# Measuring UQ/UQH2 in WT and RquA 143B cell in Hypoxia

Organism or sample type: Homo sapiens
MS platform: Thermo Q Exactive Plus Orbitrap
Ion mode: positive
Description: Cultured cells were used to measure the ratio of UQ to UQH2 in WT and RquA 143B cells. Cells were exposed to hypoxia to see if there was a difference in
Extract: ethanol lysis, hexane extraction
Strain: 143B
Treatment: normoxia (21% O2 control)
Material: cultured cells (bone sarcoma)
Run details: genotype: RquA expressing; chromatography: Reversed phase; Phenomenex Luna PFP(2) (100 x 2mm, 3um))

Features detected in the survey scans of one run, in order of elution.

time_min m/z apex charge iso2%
9.72 766.031 1.6e5 - -
9.72 828.074 1.5e5 - -
9.72 914.524 1.3e5 - -
9.72 832.073 1.3e5 - -
9.72 839.489 1.2e5 - -
9.72 899.515 1.2e5 - -
9.72 901.513 1.9e5 - -
9.72 797.447 1.6e5 - -
9.72 852.501 1.2e5 - -
9.73 738.518 1.7e5 - -
9.73 886.487 1.5e5 - -
9.73 698.902 1.5e5 - -
9.73 812.047 1.5e5 - -
9.73 859.484 1.4e5 - -
9.73 867.501 1.4e5 - -
9.73 701.563 6.7e4 - -
9.73 742.032 6.6e4 - -
9.73 732.038 4.9e4 - -
9.73 913.524 1.6e5 - -
9.73 897.515 1.3e5 - -
9.73 878.541 1.2e5 - -
9.73 893.506 1.1e5 - -
9.73 749.016 1.0e5 - -
9.73 757.581 2.0e5 - -
9.73 766.056 1.8e5 - -
9.73 873.504 1.6e5 - -
9.73 869.489 1.4e5 - -
9.73 831.468 1.4e5 - -
9.73 811.050 1.4e5 - -
9.73 896.516 1.2e5 - -
9.73 827.558 1.2e5 - -
9.73 684.890 5.6e4 - -
9.73 871.512 1.9e5 - -
9.73 829.500 1.6e5 - -
9.73 844.490 1.1e5 - -
9.73 847.994 1.1e5 - -
9.73 841.498 1.1e5 - -
9.73 733.036 6.0e4 - -
9.73 872.513 1.8e5 - -
9.73 857.503 1.3e5 - -
9.73 892.509 1.1e5 - -
9.73 734.038 1.1e5 - -
9.73 912.516 1.1e5 - -
9.73 870.007 1.1e5 - -
9.73 751.038 8.7e4 - -
9.73 854.009 8.4e4 - -
9.73 699.402 8.1e4 - -
9.73 606.324 6.7e4 - -
9.74 805.579 1.7e5 - -
9.74 739.527 1.7e5 - -
9.74 886.504 1.5e5 - -
9.74 842.505 1.4e5 - -
9.74 859.491 1.4e5 - -
9.74 881.507 1.3e5 - -
9.74 746.037 1.2e5 - -
9.74 739.034 1.1e5 - -
9.74 844.000 1.0e5 - -
9.74 830.672 9.9e4 - -
9.74 759.032 1.9e5 - -
9.74 880.505 1.3e5 - -
9.74 868.498 1.2e5 2 -
9.74 902.514 1.2e5 - -
9.74 879.501 1.2e5 - -
9.74 749.024 1.1e5 - -
9.74 631.563 6.9e4 - -
9.74 843.476 1.4e5 - -
9.74 752.039 1.3e5 - -
9.74 661.380 1.1e5 2 -
9.74 827.056 1.1e5 - -
9.74 822.064 1.1e5 - -
9.74 898.505 8.4e4 - -
9.74 853.492 1.3e5 - -
9.74 697.399 8.2e4 - -
9.74 846.997 8.1e4 - -
9.74 942.464 1.4e5 - -
9.74 871.501 1.3e5 1 -
9.74 816.048 1.1e5 - -
9.74 866.658 1.0e5 - -
9.74 701.563 6.1e4 - -
9.74 727.546 5.0e4 - -
9.75 753.033 1.8e5 - -
9.75 942.471 1.8e5 - -
9.75 770.029 1.8e5 - -
9.75 873.504 1.4e5 - -
9.75 857.999 9.6e4 - -
9.75 756.036 1.4e5 - -
9.75 660.381 1.2e5 2 -
9.75 860.996 8.7e4 - -
9.75 616.636 6.4e4 - -
9.75 810.066 1.2e5 - -
9.75 829.695 1.0e5 - -
9.75 613.614 8.6e4 - -
9.75 843.705 1.8e5 - -
9.75 764.027 1.3e5 - -
9.75 941.470 1.1e5 - -
9.75 605.824 9.6e4 - -
9.75 867.004 9.0e4 - -
9.75 883.502 8.0e4 - -
9.75 881.498 9.9e4 - -
9.75 718.363 9.4e4 - -
9.75 745.036 9.2e4 - -
9.75 884.495 9.1e4 - -
9.75 738.048 7.4e4 - -
9.75 805.585 1.8e5 - -
9.75 833.585 1.4e5 - -
9.75 877.501 9.7e4 - -
9.76 868.493 8.8e4 - -
9.76 772.038 9.3e4 - -
9.76 849.653 1.6e5 - -
9.76 738.525 1.3e5 - -
9.76 634.483 6.1e4 - -
9.76 846.637 7.5e4 - -
9.76 610.592 6.0e4 - -
9.76 676.490 5.1e4 - -
9.77 862.475 1.4e5 - -
9.77 830.677 8.1e4 1 -
9.77 631.560 5.0e4 - -
9.77 815.061 9.3e4 - -
9.77 804.574 1.8e5 - -
9.77 767.043 1.6e5 - -
9.77 777.643 1.1e5 - -
9.77 759.037 1.1e5 - -
9.77 739.529 1.1e5 - -
9.77 890.666 1.0e5 - -
9.77 709.553 7.1e4 - -
9.77 732.036 3.3e4 - -
9.77 702.516 1.9e5 - -
9.77 865.654 1.4e5 - -
9.77 796.045 1.1e5 - -
9.77 664.503 1.1e5 - -
9.77 803.535 6.7e4 - -
9.77 659.878 6.5e4 - -
9.77 689.559 6.2e4 - -
9.77 854.562 1.1e5 - -
9.77 814.046 8.7e4 - -
9.77 661.880 5.9e4 - -
9.77 739.038 5.6e4 - -
9.77 604.325 4.2e4 - -
9.77 799.055 6.8e4 - -
9.77 606.824 3.4e4 - -
9.78 793.055 1.3e5 - -
9.78 843.693 1.8e5 - -
9.78 862.494 9.7e4 - -
9.78 833.594 1.4e5 - -
9.78 890.507 5.9e4 - -
9.78 659.376 4.7e4 - -
9.78 852.670 1.3e5 - -
9.78 777.035 9.3e4 - -
9.78 828.668 9.0e4 - -
9.78 751.049 6.4e4 - -
9.78 715.538 6.0e4 - -
9.78 774.040 1.5e5 - -
9.78 718.787 8.3e4 - -
9.78 886.518 7.9e4 - -
9.78 760.964 5.5e4 - -
9.79 798.046 7.6e4 - -
9.79 868.507 6.4e4 - -
9.79 805.566 1.1e5 - -
9.79 651.534 7.4e4 - -
9.79 771.031 5.4e4 - -
9.79 864.515 5.2e4 - -
9.79 722.593 1.7e5 - -
9.79 800.056 6.5e4 - -
9.79 841.726 1.4e5 - -
9.79 794.055 9.0e4 - -
9.79 727.553 8.3e4 - -
9.79 901.514 6.2e4 - -
9.79 758.039 4.8e4 - -
9.79 751.051 4.2e4 - -
9.80 874.497 6.6e4 - -
9.80 701.562 4.9e4 - -
9.80 741.029 4.7e4 - -
9.80 632.417 3.8e4 - -
9.80 828.679 7.7e4 - -
9.80 787.054 7.5e4 - -
9.80 636.498 4.7e4 - -
9.80 847.491 4.3e4 - -
9.80 823.475 4.0e4 - -
9.80 661.383 4.3e4 - -
9.80 830.680 5.3e4 - -
9.80 649.518 4.2e4 - -
9.80 769.038 3.9e4 - -
9.80 613.616 4.2e4 - -
9.80 809.465 3.5e4 - -
9.81 875.493 7.1e4 - -
9.81 877.497 6.2e4 - -
9.81 752.051 5.1e4 - -
9.81 610.590 3.9e4 - -
9.81 840.662 1.3e5 - -
9.81 766.038 6.8e4 - -
9.81 846.640 4.7e4 - -
9.81 729.582 1.4e5 - -
9.81 892.673 4.9e4 - -
9.81 665.511 3.7e4 - -
9.81 853.480 1.5e5 - -
9.81 863.646 9.6e4 - -
9.81 738.533 6.6e4 - -
9.81 801.053 5.9e4 - -
9.81 799.052 3.6e4 - -
9.81 828.669 6.8e4 - -
9.82 853.677 5.2e4 - -
9.82 844.489 6.0e4 - -
9.82 770.030 5.6e4 - -
9.82 869.682 4.4e4 - -
9.83 806.055 4.1e4 - -
9.83 878.520 5.9e4 - -
9.83 615.629 4.3e4 - -
9.83 827.670 7.9e4 - -
9.83 848.479 7.7e4 - -
9.83 738.525 7.0e4 - -
9.83 900.490 5.8e4 - -
9.83 830.686 5.2e4 - -
9.83 760.809 1.2e5 - -
9.83 767.036 7.9e4 - -
9.83 794.043 5.5e4 - -
9.84 727.554 5.9e4 - -
9.84 856.442 5.7e4 - -
9.84 887.541 5.0e4 - -
9.84 800.050 4.8e4 - -
9.84 804.563 1.5e5 - -
9.84 801.059 6.9e4 - -
9.84 790.037 4.8e4 - -
9.84 939.465 4.3e4 - -
9.84 722.503 7.1e4 - -
9.84 766.034 4.7e4 - -
9.84 843.696 8.5e4 - -
9.84 827.469 4.4e4 - -
9.84 660.883 3.6e4 - -
9.84 689.557 3.5e4 - -
9.85 878.509 6.3e4 - -
9.85 793.054 5.6e4 - -
9.85 853.659 3.5e4 - -
9.85 729.601 1.2e5 - -
9.85 824.466 1.1e5 1 -
9.85 874.490 5.8e4 - -
9.85 858.480 5.0e4 - -
9.85 615.626 4.7e4 - -
9.85 805.554 9.3e4 - -
9.85 789.040 6.0e4 - -
9.85 809.466 4.5e4 - -
9.85 877.499 5.3e4 - -
9.85 750.650 4.6e4 - -
9.85 865.647 7.6e4 - -
9.85 844.487 6.1e4 - -
9.85 751.047 3.7e4 - -
9.86 783.032 5.2e4 - -
9.86 855.573 4.1e4 - -
9.86 865.658 7.0e4 - -
9.86 862.497 5.9e4 - -
9.86 747.034 3.7e4 - -
9.86 759.044 8.8e4 - -
9.86 729.581 8.7e4 - -
9.86 878.505 7.2e4 1 -
9.86 902.517 5.9e4 - -
9.86 802.057 5.2e4 - -
9.86 853.677 4.7e4 - -
9.86 852.480 1.7e5 - -
9.86 886.523 7.4e4 - -
9.86 755.030 3.9e4 - -
9.87 849.491 3.6e4 - -
9.87 803.668 1.3e5 - -
9.87 808.465 7.3e4 - -
9.87 779.045 4.8e4 - -
9.87 873.501 4.1e4 - -
9.87 823.470 4.0e4 - -
9.87 826.454 3.3e4 - -
9.87 794.044 5.3e4 - -
9.87 664.488 4.6e4 - -
9.87 709.552 4.0e4 - -
9.87 801.050 6.0e4 - -
9.87 739.528 3.6e4 - -
9.87 602.523 3.3e4 - -
9.87 755.558 7.1e4 - -
9.87 877.501 5.3e4 - -
9.87 846.494 4.2e4 1 -
9.88 770.034 3.4e4 - -
9.88 878.515 5.7e4 - -
9.88 738.044 4.5e4 - -
9.88 939.463 4.5e4 - -
9.88 803.525 4.3e4 - -
9.88 722.494 4.1e4 - -
9.88 813.049 4.4e4 - -
9.89 746.040 5.4e4 - -
9.89 826.469 4.7e4 - -
9.89 771.033 3.7e4 - -
9.89 758.032 3.4e4 - -
9.89 767.041 9.5e4 - -
9.89 841.728 7.9e4 - -
9.89 789.046 5.2e4 - -
9.89 615.629 5.1e4 - -
9.89 887.547 4.8e4 - -
9.89 791.029 4.4e4 - -
9.89 853.669 4.2e4 - -
9.89 739.516 3.7e4 - -
9.89 840.665 8.0e4 - -
9.89 786.047 3.5e4 - -
9.89 775.028 8.0e4 - -
9.89 663.452 6.6e4 - -
9.89 760.810 1.3e5 - -
9.89 718.786 4.7e4 - -
9.90 770.025 4.3e4 - -
9.90 803.518 4.7e4 - -
9.90 822.471 3.7e4 - -
9.90 865.660 8.1e4 - -
9.90 862.495 5.9e4 - -
9.90 702.521 6.2e4 - -
9.90 776.036 4.4e4 - -
9.90 662.516 3.8e4 - -
9.90 874.496 4.5e4 - -
9.90 849.491 4.0e4 - -
9.90 873.505 3.8e4 - -
9.91 804.553 1.5e5 1 -
9.91 738.518 6.7e4 1 -
9.91 801.058 5.6e4 - -
9.91 781.580 1.6e5 - -
9.91 755.548 9.3e4 - -
9.91 854.568 7.0e4 - -
9.91 861.494 6.0e4 - -
9.91 664.472 4.5e4 - -
9.91 846.496 3.8e4 - -
9.91 843.697 6.5e4 - -
9.91 885.535 5.4e4 - -
9.92 817.689 1.2e5 - -
9.92 783.038 4.3e4 - -
9.92 718.363 3.9e4 - -
9.92 846.640 3.6e4 - -
9.92 794.053 6.1e4 - -
9.92 878.516 5.8e4 - -
9.92 793.056 5.6e4 - -
9.92 796.056 4.3e4 - -
9.93 864.656 1.3e5 - -
9.93 723.515 5.1e4 - -
9.93 803.523 4.5e4 - -
9.93 878.516 4.1e4 - -
9.93 844.509 5.4e4 - -
9.93 860.478 1.2e5 1 -
9.93 862.498 5.3e4 - -
9.94 727.547 9.8e4 - -
9.94 846.510 4.3e4 - -
9.94 864.496 4.0e4 - -
9.94 864.650 1.6e5 1 -
9.94 772.058 5.0e4 - -
9.94 787.044 4.1e4 - -
9.94 849.648 7.0e4 - -
9.94 664.474 4.0e4 - -
9.95 861.502 5.6e4 - -
9.95 803.670 1.2e5 - -
9.95 885.536 6.0e4 - -
9.95 793.062 4.9e4 - -
9.95 738.518 4.6e4 - -
9.95 802.059 3.7e4 - -
9.95 846.641 3.8e4 - -
9.95 764.607 1.9e5 - -
9.95 807.593 8.6e4 - -
9.95 789.031 7.2e4 - -
9.95 875.493 3.8e4 - -
9.95 761.819 6.6e4 - -
9.95 844.522 6.6e4 - -
9.95 853.675 3.6e4 - -
9.96 718.787 4.2e4 - -
9.96 774.047 3.5e4 - -
9.96 855.569 5.3e4 - -
9.96 795.052 4.0e4 - -
9.96 845.515 4.0e4 - -
9.96 753.028 3.6e4 - -
9.96 770.030 3.5e4 - -
9.97 817.714 1.3e5 - -
9.97 776.033 3.5e4 - -
9.97 854.584 1.0e5 - -
9.97 876.514 5.0e4 - -
9.97 764.500 4.5e4 - -
9.97 859.508 4.4e4 - -
9.97 702.521 6.5e4 - -
9.97 824.468 4.9e4 - -
9.98 846.497 3.9e4 - -
9.98 864.502 3.5e4 - -
9.99 861.504 5.7e4 - -
9.99 862.487 6.1e4 - -
9.99 765.522 5.1e4 - -
